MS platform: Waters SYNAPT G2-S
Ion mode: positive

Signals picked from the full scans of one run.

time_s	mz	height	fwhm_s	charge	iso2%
321	157.078	1.4e3	11	-	-
325	239.146	6.0e2	8	-	-
326	261.129	1.5e3	8	1	-
326	191.139	1.1e3	24	-	-
334	141.953	1.2e3	11	-	-
337	157.077	8.2e2	7	-	-
337	214.913	5.7e2	12	-	-
338	284.294	5.3e2	21	-	-
346	157.077	8.7e2	6	-	-
351	305.157	1.1e3	5	-	-
355	231.117	6.2e2	5	-	-
356	200.141	6.6e2	29	-	-
362	214.913	5.3e2	10	-	-
367	202.140	1.4e3	5	-	-
367	202.641	8.0e2	2	-	-
367	172.601	6.1e2	4	-	-
367	344.209	1.7e3	5	-	-
368	144.096	8.4e2	7	-	-
368	231.118	5.7e2	5	-	-
371	327.200	1.1e3	4	-	-
372	349.186	1.1e3	4	1	-
372	327.203	1.0e3	5	-	-
376	183.108	5.7e2	4	-	-
380	130.960	5.1e2	4	-	-
381	125.980	5.2e2	13	-	-
384	213.106	2.1e3	13	-	-
386	195.908	6.0e2	15	-	-
389	371.232	9.3e2	6	-	-
389	393.216	8.5e2	10	-	-
393	192.155	5.8e2	29	-	-
399	277.095	9.7e2	12	-	-
399	102.006	6.2e2	33	-	-
399	231.095	6.1e2	15	-	-
400	215.122	1.4e4	15	1	2
400	284.294	5.1e2	62	-	-
404	200.141	6.2e2	34	-	-
405	280.096	1.2e3	47	-	-
405	432.287	1.1e3	5	-	-
405	437.244	1.0e3	4	-	-
406	415.263	6.4e2	8	-	-
412	194.114	5.3e2	21	-	-
417	459.291	1.1e3	7	-	-
418	476.320	1.4e3	4	1	-
418	459.288	1.2e3	4	-	-
418	481.272	9.8e2	6	1	-
418	497.249	8.0e2	4	-	-
418	245.132	6.2e2	10	-	-
422	171.144	6.4e2	9	-	-
427	520.347	1.6e3	6	1	-
427	525.302	8.0e2	5	-	-
429	213.107	5.7e2	10	-	-
429	214.913	5.6e2	15	-	-
434	564.376	1.6e3	4	1	-
441	608.404	1.3e3	5	-	-
445	301.076	6.2e2	19	-	-
446	191.935	5.6e2	12	-	-
449	223.091	5.2e3	10	-	-
449	344.141	2.7e3	7	-	-
451	261.187	6.0e5	7	1	1
451	201.108	1.8e5	7	1	-
451	260.251	1.4e5	7	-	-
451	85.021	9.9e4	7	-	-
451	541.360	1.2e4	9	1	6
451	144.096	9.4e3	7	-	-
451	282.167	7.6e3	9	1	-
451	99.073	5.2e3	7	-	-
451	60.073	4.0e3	7	-	-
451	609.352	1.5e3	9	-	-
454	260.184	5.2e5	12	-	-
454	298.142	8.4e2	17	1	-
454	142.960	6.0e2	13	-	-
456	182.186	5.9e3	13	1	-
458	271.150	4.7e3	8	1	-
460	273.166	3.4e4	11	1	2
460	289.141	9.7e2	13	-	-
460	335.139	7.7e2	13	-	-
460	251.184	6.5e2	6	-	-
462	285.131	6.4e2	13	-	-
464	239.086	1.8e4	9	1	-
464	217.103	7.6e3	9	1	-
464	173.076	6.6e3	9	-	-
464	155.064	3.0e3	9	-	-
464	111.037	1.3e3	11	-	-
464	291.112	5.8e2	11	-	-
464	255.061	5.8e2	7	-	-
467	229.138	8.8e3	15	1	-
467	230.139	6.5e2	17	-	-
469	243.117	9.5e2	11	-	-
480	243.030	5.6e2	6	-	-
480	139.001	5.5e2	6	-	-
483	185.110	4.8e3	6	-	-
483	96.954	4.3e3	163	1	-
484	104.064	6.4e2	14	-	-
486	257.134	1.2e4	11	1	-
486	236.165	2.1e3	21	-	-
486	273.110	8.1e2	7	-	-
488	271.115	6.0e2	13	-	-
492	177.122	1.8e3	8	-	-
494	331.211	7.7e3	10	1	-
494	309.229	9.2e2	8	-	-
495	255.119	3.4e3	7	-	-
495	229.139	2.5e3	8	-	-
495	104.002	7.3e2	25	-	-
497	185.112	5.9e2	13	-	-
497	179.100	5.6e2	8	-	-
500	329.195	1.7e3	8	1	-
500	171.144	7.8e2	23	-	-
502	161.091	1.5e3	10	-	-
505	233.076	1.5e4	8	1	-
505	149.054	5.7e3	8	1	-
505	105.027	1.5e3	8	-	-
505	118.058	6.6e2	7	-	-
505	133.059	5.3e2	10	-	-
507	271.151	5.7e2	12	-	-
507	112.949	5.1e2	47	-	-
509	211.061	5.4e2	9	-	-
511	281.051	5.4e2	51	-	-
514	277.104	1.7e3	7	-	-
514	301.162	1.1e3	7	-	-
514	199.127	6.2e2	13	-	-
517	232.987	3.5e3	9	-	-
517	234.984	2.8e3	9	-	-
517	287.183	5.6e2	6	-	-
518	170.992	1.5e3	7	-	-
518	213.106	1.1e3	13	-	-
518	130.960	8.8e2	9	-	-
518	235.044	5.9e2	21	-	-
518	126.965	5.1e2	31	-	-
525	389.256	1.2e3	8	-	-
525	367.273	5.8e2	10	-	-
526	315.179	8.4e3	9	1	-
526	331.154	7.4e2	10	-	-
526	284.293	5.5e2	25	-	-
530	101.053	6.0e2	6	-	-
531	138.038	8.5e2	32	-	-
533	252.024	9.2e2	33	-	-
534	217.102	1.1e3	81	-	-
534	178.063	7.5e2	23	-	-
534	151.052	6.9e2	22	-	-
534	174.007	6.3e2	26	-	-
536	76.998	1.2e3	29	-	-
536	201.109	5.6e2	7	-	-
539	137.036	6.7e3	29	-	-
539	178.064	1.1e3	21	-	-
539	173.160	8.6e2	6	-	-
540	313.163	3.5e3	6	-	-
540	137.981	2.1e3	162	-	-
544	266.171	7.4e2	4	-	-
549	157.078	6.9e2	12	-	-
549	301.078	6.9e2	6	-	-
549	144.131	5.5e2	3	-	-
549	312.327	5.2e2	37	-	-
550	89.933	5.4e2	5	-	-
551	301.075	8.2e2	48	-	-
551	200.141	6.7e2	54	-	-
551	170.993	5.8e2	5	-	-
553	270.962	4.5e3	7	-	-
553	268.965	4.0e3	6	-	-
553	272.959	1.4e3	6	-	-
553	144.976	8.4e2	8	-	-
553	206.970	7.4e2	6	-	-
553	292.945	7.0e2	6	-	-
553	208.968	6.9e2	7	-	-
556	299.111	1.9e3	7	-	-
556	182.957	5.4e2	33	-	-
557	183.108	5.1e2	36	-	-
560	354.207	1.4e3	6	-	-
560	285.131	7.3e2	7	-	-
562	316.250	2.0e5	6	1	2
562	257.173	2.9e3	11	1	-
562	338.233	2.4e3	6	1	-
562	279.156	2.2e3	6	-	-
562	373.224	2.2e3	9	-	-
562	85.022	1.4e3	9	-	-
565	213.143	2.0e4	8	1	-
569	218.150	1.0e3	10	-	-
572	261.108	3.6e4	9	1	1
572	163.070	2.3e3	15	1	-
572	105.027	2.0e3	12	-	-
572	277.084	1.2e3	6	-	-
572	118.058	7.6e2	12	-	-
572	245.133	5.5e2	12	-	-
574	233.113	5.1e2	11	-	-
575	371.208	6.1e2	6	-	-
577	283.151	1.1e3	10	-	-
577	243.156	6.5e2	9	-	-
578	227.122	1.2e3	6	-	-
578	213.109	5.5e2	11	-	-
581	259.092	1.3e3	6	-	-
581	308.208	8.0e2	26	-	-
582	193.154	5.6e2	9	-	-
582	175.143	5.3e2	16	-	-
583	250.176	2.8e3	9	1	-
583	266.151	6.6e2	5	-	-
584	192.134	2.5e3	6	1	-
585	215.122	1.1e3	33	-	-
587	158.148	9.5e2	5	-	-
587	181.118	9.2e2	7	-	-
587	104.002	6.2e2	14	-	-
588	259.093	2.0e3	8	-	-
588	137.036	6.6e2	4	-	-
589	343.298	1.5e3	7	-	-
589	297.217	6.9e2	8	-	-
589	337.210	6.5e2	7	-	-
590	240.230	5.9e3	6	-	-
590	381.256	5.3e3	6	-	-
590	365.281	4.6e3	10	1	-
590	233.071	6.6e2	10	-	-
590	209.112	5.1e2	12	-	-
595	249.183	2.1e3	8	1	-
595	288.290	1.9e3	9	-	-
595	289.178	1.8e3	8	1	-
595	184.880	5.9e2	21	-	-
596	158.148	5.8e3	6	1	-
596	244.262	2.6e3	5	-	-
596	305.152	1.0e3	5	-	-
596	200.233	8.5e2	5	-	-
598	381.183	1.3e3	15	1	-
598	102.084	6.4e2	6	-	-
598	365.208	2.7e3	8	1	-
598	325.214	2.1e3	6	-	-
600	381.186	1.1e3	14	1	-
601	214.249	2.3e3	9	-	-
602	288.289	5.8e3	5	1	-
602	230.245	3.1e3	7	-	-
602	172.164	2.0e3	7	-	-
602	627.240	1.0e3	8	-	-
602	611.265	8.4e2	7	-	-
602	173.074	6.9e2	35	-	-
605	271.187	4.4e3	8	-	-
605	228.265	3.3e3	10	1	-
605	244.261	3.3e3	8	-	-
605	301.076	1.1e3	24	-	-
605	304.286	9.1e2	10	-	-
607	425.144	2.6e4	6	1	-
607	409.169	1.5e4	6	1	-
607	191.139	1.5e3	27	-	-
607	219.134	5.8e2	12	-	-
609	387.186	4.2e3	7	1	-
609	105.063	3.1e3	6	-	-
609	140.990	5.2e2	33	-	-
611	299.183	1.8e3	6	-	-
611	255.155	1.5e3	8	-	-
611	171.133	1.2e3	6	-	-
613	395.173	1.3e3	9	1	-
613	411.149	1.4e3	7	-	-
613	257.116	1.0e3	4	-	-
615	373.190	1.2e3	9	1	-
616	341.123	5.4e2	5	-	-
619	245.076	7.8e3	7	-	-
619	149.018	6.8e3	7	-	-
619	163.034	1.3e3	9	-	-
619	209.150	8.4e2	11	-	-
619	121.022	7.7e2	7	-	-
619	281.101	7.6e2	12	-	-
621	72.930	9.5e2	81	-	-
621	172.165	7.3e2	17	-	-
621	87.997	5.9e2	13	-	-
623	267.156	1.1e3	10	-	-
623	269.172	9.7e2	7	-	-
624	299.184	1.2e3	5	-	-
624	352.989	9.0e2	9	-	-
624	249.183	6.6e2	13	-	-
624	171.144	5.3e2	10	-	-
626	376.264	7.8e3	9	1	-
626	348.993	4.3e3	8	-	-
626	350.991	3.8e3	8	-	-
626	250.998	3.6e3	8	-	-
626	174.987	3.4e3	8	-	-
626	98.977	3.0e3	8	-	-
626	252.995	2.4e3	8	-	-
626	460.203	2.3e3	10	-	-
626	329.007	2.0e3	8	-	-
626	476.179	1.9e3	8	1	-
626	327.011	1.6e3	9	-	-
626	785.310	1.3e3	10	1	18
626	769.333	1.2e3	8	-	-
626	176.984	1.1e3	8	-	-
626	183.108	5.1e2	43	-	-
628	350.257	2.3e3	24	-	-
632	252.122	1.6e3	6	-	-
632	345.206	5.1e2	7	-	-
633	623.408	6.7e2	9	2	-
633	233.076	5.3e2	26	-	-
634	214.122	3.4e3	5	-	-
634	101.994	8.0e2	6	-	-
634	278.098	6.1e2	10	-	-
635	579.377	7.6e2	5	-	-
635	557.363	6.2e2	5	2	-
638	329.232	2.4e3	6	-	-
638	507.210	7.3e2	9	-	-
638	285.203	7.2e2	7	-	-
638	523.185	7.2e2	7	-	-
639	374.331	1.7e3	6	-	-
639	103.948	7.2e2	54	-	-
639	140.989	6.7e2	13	-	-
639	184.880	5.5e2	14	-	-
639	194.114	5.2e2	21	-	-
641	304.301	3.1e3	5	-	-
641	268.263	2.5e3	6	-	-
641	409.291	2.0e3	6	-	-
641	393.315	1.8e3	5	-	-
641	371.330	1.4e3	5	-	-
641	316.322	7.7e2	9	-	-
644	153.122	5.4e2	25	-	-
644	272.294	1.4e3	6	-	-
644	258.278	1.3e3	6	-	-
646	209.186	2.3e3	9	1	-
647	235.165	1.0e3	6	-	-
647	213.181	8.4e2	12	-	-
649	377.170	1.1e3	6	-	-
649	399.154	8.7e2	7	-	-
649	213.885	6.1e2	79	-	-
650	241.175	9.7e2	9	-	-
650	219.172	5.8e2	9	-	-
653	285.203	6.2e3	6	-	-
653	301.177	1.3e3	14	-	-
653	307.249	9.7e2	8	-	-
653	329.231	8.8e2	9	-	-
653	149.126	6.5e2	15	-	-
653	151.091	5.8e2	11	-	-
656	337.238	3.7e3	8	1	-
656	353.212	1.5e3	8	1	19
656	135.111	9.3e2	11	-	-
656	115.957	8.4e2	106	-	-
656	523.210	5.9e2	9	-	-
656	163.033	5.3e2	7	-	-
656	516.257	5.3e2	9	-	-
658	293.209	2.4e3	10	-	-
658	285.092	1.6e3	17	-	-
658	241.881	1.2e3	67	-	-
658	141.953	1.1e3	105	-	-
658	191.175	8.2e2	13	-	-
658	309.184	6.3e2	12	-	-
658	507.231	6.1e2	15	-	-
658	307.188	5.8e2	17	-	-
660	186.181	3.9e3	7	-	-
660	285.094	1.7e3	17	-	-
660	97.962	1.7e3	132	-	-
660	395.216	8.0e2	12	-	-
660	381.266	5.7e2	7	-	-
661	337.107	4.4e4	8	1	-
661	149.054	7.4e3	8	-	-
661	353.082	4.2e3	8	-	-
661	435.207	3.3e3	8	1	-
661	451.180	2.0e3	6	1	12
661	105.027	1.6e3	9	-	-
661	357.241	1.0e3	9	-	-
661	379.223	9.2e2	8	-	-
661	341.196	5.8e2	26	-	-
663	253.139	1.1e3	6	-	-
663	581.276	8.0e2	9	-	-
663	365.199	5.4e2	9	-	-
670	839.323	8.3e3	9	1	20
670	823.349	6.3e3	9	1	-
670	818.393	3.0e3	9	-	-
670	283.187	6.6e2	17	-	-
672	430.896	4.5e3	6	-	-
672	432.894	3.1e3	6	-	-
672	428.899	2.4e3	6	-	-
672	314.343	2.4e3	6	-	-
672	320.920	2.3e3	6	-	-
672	354.288	1.5e3	8	-	-
672	322.919	1.1e3	6	-	-
672	359.244	7.4e2	8	-	-
672	175.127	5.6e2	10	-	-
674	332.333	7.2e3	8	1	-
674	322.182	1.3e3	12	1	-
674	283.262	1.2e3	15	-	-
676	402.364	7.7e3	9	1	-
678	251.162	1.3e3	8	-	-
678	200.141	6.9e2	14	-	-
681	284.331	4.2e3	7	-	-
681	273.109	1.9e3	10	-	-
681	149.018	1.0e3	13	-	-
681	110.064	9.6e2	8	-	-
682	372.352	2.6e3	9	1	-
682	400.346	6.0e2	9	-	-
684	227.197	7.2e2	17	-	-
684	126.097	5.4e2	10	-	-
686	326.380	7.4e3	6	1	-
686	200.196	3.1e3	6	-	-
686	413.143	8.0e2	36	-	-
686	255.189	7.9e2	5	-	-
686	315.195	6.9e2	6	-	-
686	839.312	5.7e2	13	-	-
686	398.170	5.2e2	48	-	-
688	397.166	9.2e2	21	-	-
688	339.162	5.3e2	48	-	-
690	327.080	1.8e4	8	1	-
690	349.063	2.6e3	8	-	-
690	217.103	6.1e2	10	-	-
690	122.957	5.3e2	59	-	-
691	137.958	5.5e2	49	-	-
694	307.095	7.6e2	8	-	-
696	296.295	1.5e3	12	-	-
696	437.322	1.4e3	7	-	-
696	285.093	1.2e3	12	-	-
696	243.882	8.0e2	81	-	-
696	421.348	7.6e2	5	-	-
